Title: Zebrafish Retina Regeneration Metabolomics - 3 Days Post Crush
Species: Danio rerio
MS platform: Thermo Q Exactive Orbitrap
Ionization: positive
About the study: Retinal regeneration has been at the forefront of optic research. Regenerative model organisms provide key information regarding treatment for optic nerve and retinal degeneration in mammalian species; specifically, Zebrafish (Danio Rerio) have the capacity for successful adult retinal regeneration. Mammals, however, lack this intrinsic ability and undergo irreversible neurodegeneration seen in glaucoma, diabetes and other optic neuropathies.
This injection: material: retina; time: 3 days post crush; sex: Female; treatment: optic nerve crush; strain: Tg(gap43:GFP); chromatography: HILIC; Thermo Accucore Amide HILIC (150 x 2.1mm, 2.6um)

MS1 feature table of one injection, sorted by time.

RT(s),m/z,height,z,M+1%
43,271.169,4.4e5,-,-
43,183.138,3.9e5,-,-
44,147.067,2.6e6,-,-
44,228.196,2.5e6,-,-
44,202.086,2.3e6,-,-
44,249.133,2.2e6,-,-
44,332.149,1.5e6,-,-
44,410.347,1.3e6,-,-
44,251.164,1.3e6,-,-
44,277.180,1.2e6,-,-
44,107.086,1.1e6,-,-
44,330.133,9.7e5,-,-
44,180.159,8.3e5,-,-
44,303.195,8.2e5,-,-
44,256.154,8.2e5,-,-
44,394.258,6.1e5,-,-
44,430.222,6.0e5,-,-
44,157.085,5.2e5,-,-
44,239.164,5.0e5,-,-
44,428.206,4.9e5,-,-
44,135.117,4.9e5,-,-
44,161.132,4.1e5,-,-
45,183.102,2.9e6,-,-
45,406.186,2.6e6,-,-
45,440.358,2.0e6,-,-
45,192.065,2.0e6,-,-
45,250.107,1.6e6,-,-
45,236.091,1.6e6,-,-
45,175.058,1.5e6,-,-
45,390.191,1.4e6,-,-
45,286.107,9.3e5,-,-
45,131.107,9.1e5,-,-
45,388.175,9.0e5,-,-
45,118.065,8.8e5,-,-
45,189.102,8.7e5,-,-
45,101.060,7.8e5,-,-
45,277.143,7.4e5,-,-
45,408.238,6.9e5,-,-
45,335.185,6.3e5,-,-
45,217.122,5.8e5,-,-
